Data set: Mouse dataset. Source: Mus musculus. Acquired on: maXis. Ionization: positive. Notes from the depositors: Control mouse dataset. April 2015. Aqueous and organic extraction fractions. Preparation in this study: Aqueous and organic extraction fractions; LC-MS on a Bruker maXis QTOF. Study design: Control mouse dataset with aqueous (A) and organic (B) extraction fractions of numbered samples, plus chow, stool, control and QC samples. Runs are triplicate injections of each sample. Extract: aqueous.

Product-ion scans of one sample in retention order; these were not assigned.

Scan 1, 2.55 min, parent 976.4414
mzs: [112.0883, 204.0886, 255.1411, 272.1699, 309.1481, 326.1800, 333.1986, 343.2067, 344.2100, 347.1606, 431.0920, 448.1884, 458.2320, 468.2102, 519.2335, 555.2495, 616.2306, 976.4452]
intensities: [2, 2, 4, 3, 2, 3, 2, 19, 3, 2, 2, 2, 6, 2, 2, 2, 3, 100]

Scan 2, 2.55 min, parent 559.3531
mzs: [129.0648, 143.1166, 155.0809, 157.1049, 169.1058, 197.1027, 214.1210, 215.1362, 240.1352, 282.1861, 299.2146, 310.1827, 412.3000, 441.2852, 458.3059, 497.3519, 542.3262, 559.3532]
intensities: [10, 14, 12, 10, 20, 17, 13, 16, 10, 19, 10, 10, 16, 15, 16, 12, 16, 100]

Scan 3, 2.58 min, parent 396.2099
mzs: [101.0697, 110.0694, 120.0813, 126.0884, 129.1002, 130.0863, 136.0769, 143.1149, 156.0781, 165.0531, 169.1309, 182.0808, 185.0557, 187.1037, 187.1428, 188.1427, 197.1310, 215.1355]
intensities: [8, 20, 9, 6, 10, 6, 10, 11, 6, 6, 7, 7, 7, 7, 100, 11, 7, 10]

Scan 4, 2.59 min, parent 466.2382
mzs: [110.0704, 120.0797, 127.0841, 129.1017, 130.0855, 155.0793, 159.1127, 173.1259, 181.0926, 185.0919, 189.0863, 197.1279, 201.1221, 217.0800, 234.1422, 245.0757, 260.1921, 345.1433]
intensities: [92, 54, 85, 52, 53, 64, 70, 54, 62, 54, 62, 67, 100, 67, 50, 80, 64, 56]

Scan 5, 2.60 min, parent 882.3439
mzs: [207.1121, 227.1016, 284.1226, 353.1426, 371.1564, 389.1416, 407.1545, 458.1843, 476.1979, 477.2014, 591.2238, 633.2516, 690.2693, 759.2922, 777.2961, 778.3074, 865.3370, 882.3426]
intensities: [17, 14, 9, 7, 16, 7, 12, 9, 100, 19, 8, 16, 9, 7, 19, 7, 7, 78]

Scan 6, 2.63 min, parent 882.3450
mzs: [120.0786, 199.1066, 207.1112, 227.1025, 235.1077, 284.1251, 371.1540, 407.1538, 458.1847, 476.1972, 477.2003, 486.1882, 633.2465, 634.2477, 690.2700, 777.2945, 864.3391, 882.3472]
intensities: [8, 11, 11, 23, 10, 15, 13, 14, 17, 100, 24, 11, 15, 8, 8, 15, 8, 93]

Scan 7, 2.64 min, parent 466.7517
mzs: [110.0713, 120.0800, 126.0564, 129.1014, 130.0841, 136.0758, 147.1111, 154.0486, 155.0797, 156.0783, 171.1111, 187.0682, 187.1050, 189.0871, 201.1215, 217.0798, 234.1444, 353.1810]
intensities: [67, 53, 40, 69, 48, 36, 63, 54, 41, 41, 41, 35, 44, 34, 100, 39, 42, 35]

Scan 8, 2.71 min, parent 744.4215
mzs: [126.0917, 214.1528, 242.1484, 272.1590, 313.1855, 325.1882, 331.1976, 343.1940, 379.1950, 396.2235, 414.2335, 432.2441, 549.2949, 567.3189, 584.3364, 655.3672, 726.4095, 744.4216]
intensities: [99, 78, 69, 57, 57, 49, 54, 61, 45, 71, 71, 51, 43, 35, 50, 43, 35, 100]

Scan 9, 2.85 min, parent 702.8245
mzs: [129.1012, 155.0803, 183.1459, 185.0910, 196.0590, 211.1422, 213.0857, 215.1376, 229.1517, 262.1755, 326.1721, 339.1992, 454.2263, 568.2758, 589.2137, 694.3112, 700.4563, 702.8253]
intensities: [40, 14, 17, 38, 17, 13, 78, 16, 18, 15, 19, 13, 23, 14, 13, 14, 100, 31]

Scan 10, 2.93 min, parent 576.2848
mzs: [102.0532, 120.0789, 129.1033, 136.0745, 137.0798, 186.0917, 187.1072, 200.1376, 201.1224, 204.1308, 215.1381, 231.0979, 244.0938, 248.1234, 249.1593, 255.0632, 261.1510, 430.2118]
intensities: [23, 29, 38, 94, 26, 23, 24, 22, 51, 25, 40, 23, 33, 23, 100, 23, 31, 22]

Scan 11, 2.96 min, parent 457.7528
mzs: [110.0703, 120.0793, 129.1014, 130.0868, 136.0756, 147.1134, 156.0754, 158.0954, 175.1173, 183.1109, 183.1497, 200.1380, 215.1391, 226.1585, 240.1270, 243.1082, 243.1327, 328.1401]
intensities: [87, 61, 93, 67, 54, 48, 61, 59, 71, 48, 56, 69, 100, 47, 50, 47, 52, 49]

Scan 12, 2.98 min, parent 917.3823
mzs: [200.1032, 201.0843, 213.0855, 216.0954, 218.1122, 240.0968, 258.1071, 297.1219, 312.1188, 347.1565, 369.1367, 454.2291, 568.2581, 577.2438, 735.3011, 784.3477, 913.3892, 915.5114]
intensities: [48, 66, 58, 59, 100, 57, 46, 36, 34, 36, 38, 52, 46, 46, 36, 37, 34, 35]

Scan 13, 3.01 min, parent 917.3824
mzs: [186.0834, 200.0995, 201.0864, 213.0895, 218.1138, 231.0982, 240.0977, 301.1095, 329.1447, 330.1286, 347.1564, 454.2334, 488.1911, 568.2723, 639.2859, 670.7861, 671.2897, 913.4051]
intensities: [31, 46, 100, 34, 79, 41, 84, 31, 39, 68, 40, 34, 32, 48, 30, 41, 36, 46]

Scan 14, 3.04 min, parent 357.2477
mzs: [102.0520, 110.0709, 120.0803, 129.1011, 136.0771, 147.1122, 156.0998, 157.0954, 166.0623, 173.1291, 175.1184, 185.0948, 201.1212, 202.1205, 217.1322, 229.1163, 243.1313, 250.0830]
intensities: [43, 98, 100, 78, 43, 54, 54, 44, 43, 55, 77, 52, 90, 45, 98, 44, 51, 43]

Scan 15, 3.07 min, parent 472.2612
mzs: [110.0697, 129.1005, 136.0753, 143.1169, 157.0909, 157.1326, 158.0916, 169.0948, 173.1277, 175.1180, 183.1459, 187.1025, 201.0887, 226.1192, 228.1334, 260.1614, 269.1156, 271.2132]
intensities: [63, 94, 100, 48, 42, 47, 44, 51, 98, 64, 59, 44, 44, 46, 42, 48, 42, 47]

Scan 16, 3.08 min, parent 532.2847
mzs: [129.1018, 143.1174, 147.1123, 155.0795, 169.0979, 173.0917, 173.1287, 183.1495, 187.1060, 201.1217, 211.1437, 215.1381, 216.0971, 240.1330, 244.1268, 244.1649, 284.1216, 308.1960]
intensities: [93, 45, 58, 100, 51, 65, 56, 69, 57, 63, 45, 51, 52, 48, 47, 78, 47, 54]

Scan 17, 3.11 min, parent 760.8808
mzs: [102.0535, 141.1011, 169.0964, 213.0880, 240.1324, 259.0893, 316.1113, 324.1205, 342.1289, 343.1318, 360.1360, 413.1622, 414.1690, 444.2433, 545.7935, 612.3311, 613.3414, 683.3669]
intensities: [16, 14, 30, 31, 53, 25, 15, 17, 100, 21, 24, 82, 14, 37, 28, 32, 15, 17]

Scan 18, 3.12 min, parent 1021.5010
mzs: [213.1575, 488.1641, 488.2334, 506.1757, 516.2613, 605.2405, 700.3105, 701.3161, 704.3155, 718.3223, 719.3189, 789.3861, 799.3710, 817.3886, 818.3911, 916.4617, 917.4646, 1021.5007]
intensities: [34, 16, 21, 29, 16, 16, 18, 16, 21, 47, 18, 16, 17, 44, 34, 40, 16, 100]

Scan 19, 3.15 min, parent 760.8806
mzs: [102.0585, 141.1016, 169.0958, 207.0649, 213.0875, 240.1330, 241.1356, 260.0901, 342.1273, 360.1369, 413.1642, 430.2234, 444.2390, 451.2662, 479.2566, 546.3008, 612.3306, 613.3396]
intensities: [25, 27, 28, 30, 28, 50, 24, 28, 100, 34, 66, 24, 53, 29, 26, 30, 24, 42]

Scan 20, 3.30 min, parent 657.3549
mzs: [129.1023, 184.0718, 199.1057, 201.1218, 209.0918, 212.0660, 215.1382, 229.0926, 244.1311, 285.1172, 295.1013, 313.1146, 314.1699, 331.1232, 416.2114, 426.1959, 427.1963, 444.2073]
intensities: [34, 17, 27, 16, 16, 15, 100, 58, 15, 16, 19, 27, 23, 24, 26, 17, 15, 16]

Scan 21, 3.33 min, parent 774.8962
mzs: [169.0960, 213.0861, 240.1333, 241.0808, 259.0894, 324.1196, 326.1659, 342.1286, 343.1310, 360.1386, 413.1655, 414.1700, 431.1758, 472.2763, 479.2583, 559.8139, 560.3139, 640.3625]
intensities: [25, 28, 32, 21, 14, 13, 13, 100, 23, 31, 47, 15, 24, 29, 14, 19, 14, 24]

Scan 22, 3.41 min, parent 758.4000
mzs: [129.1004, 215.1373, 242.1496, 243.1325, 286.1484, 295.1281, 311.1712, 314.1450, 356.2152, 357.2181, 371.1925, 403.1917, 427.2329, 484.2798, 553.2939, 581.2917, 669.3561, 758.4045]
intensities: [29, 37, 21, 100, 27, 28, 22, 34, 57, 27, 24, 22, 23, 20, 22, 50, 32, 98]

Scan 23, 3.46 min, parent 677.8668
mzs: [110.0715, 120.0782, 129.1012, 147.1115, 157.1331, 185.1277, 186.0859, 201.1227, 203.1000, 213.0851, 228.1339, 231.0974, 242.1476, 243.1134, 244.0922, 260.1927, 384.1809, 513.2258]
intensities: [38, 43, 38, 58, 100, 73, 94, 67, 45, 39, 39, 40, 41, 36, 38, 36, 54, 48]

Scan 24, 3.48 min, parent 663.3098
mzs: [136.0746, 145.0611, 155.0810, 175.1180, 185.0907, 187.1071, 188.1075, 202.0814, 257.1256, 268.1634, 341.1384, 344.1474, 368.1553, 386.1617, 499.1880, 531.2740, 628.3390, 629.3410]
intensities: [23, 18, 20, 29, 21, 56, 19, 28, 20, 18, 18, 28, 24, 19, 19, 23, 100, 35]

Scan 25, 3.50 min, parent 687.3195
mzs: [102.0540, 110.0715, 129.1034, 136.0747, 148.0615, 157.1321, 187.1050, 201.0861, 201.1214, 244.1289, 261.1429, 337.1930, 365.1906, 422.2068, 521.7283, 557.2470, 557.7567, 622.2917]
intensities: [41, 52, 39, 46, 59, 80, 47, 61, 50, 60, 100, 41, 46, 40, 80, 60, 38, 49]

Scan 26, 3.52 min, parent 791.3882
mzs: [136.0759, 183.1482, 186.1239, 211.1438, 214.1172, 285.1570, 293.1135, 311.1692, 368.1423, 374.2065, 475.2553, 487.2637, 503.2486, 515.2731, 578.2795, 579.2860, 587.3217, 791.3932]
intensities: [13, 45, 33, 65, 35, 11, 28, 12, 26, 41, 12, 11, 35, 12, 100, 37, 12, 28]

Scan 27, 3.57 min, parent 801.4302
mzs: [203.1021, 215.1352, 243.1358, 286.1749, 308.1580, 326.1685, 344.1746, 362.1371, 397.2060, 415.2179, 468.2417, 486.2552, 510.2858, 528.2966, 581.3221, 599.3352, 600.3398, 799.3672]
intensities: [50, 67, 24, 39, 26, 40, 43, 28, 66, 100, 35, 63, 34, 51, 50, 84, 35, 41]

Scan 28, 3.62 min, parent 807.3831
mzs: [120.0795, 147.0749, 219.1476, 247.1412, 260.1588, 300.1517, 302.0947, 362.1636, 415.1755, 446.1978, 449.1639, 520.2391, 548.2350, 549.2380, 562.2480, 633.3210, 661.3202, 807.3885]
intensities: [40, 78, 50, 28, 61, 33, 93, 28, 47, 27, 40, 43, 76, 31, 35, 30, 51, 100]

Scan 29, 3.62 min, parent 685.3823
mzs: [156.0739, 171.1105, 175.1061, 183.1472, 185.0916, 200.1384, 211.1413, 230.1128, 231.0958, 242.1116, 242.1469, 248.1220, 325.1876, 339.2031, 440.2480, 458.2598, 459.2599, 685.3844]
intensities: [40, 27, 25, 63, 26, 43, 41, 51, 39, 49, 37, 42, 43, 52, 52, 100, 32, 53]

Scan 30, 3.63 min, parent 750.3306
mzs: [143.1181, 171.1124, 187.1430, 215.1385, 217.0836, 217.1174, 245.0771, 286.1394, 328.1130, 346.1235, 385.1337, 387.1828, 415.1831, 441.1967, 498.2161, 516.2275, 611.3018, 629.3087]
intensities: [45, 67, 52, 42, 29, 33, 76, 91, 67, 66, 39, 44, 30, 30, 57, 100, 55, 31]
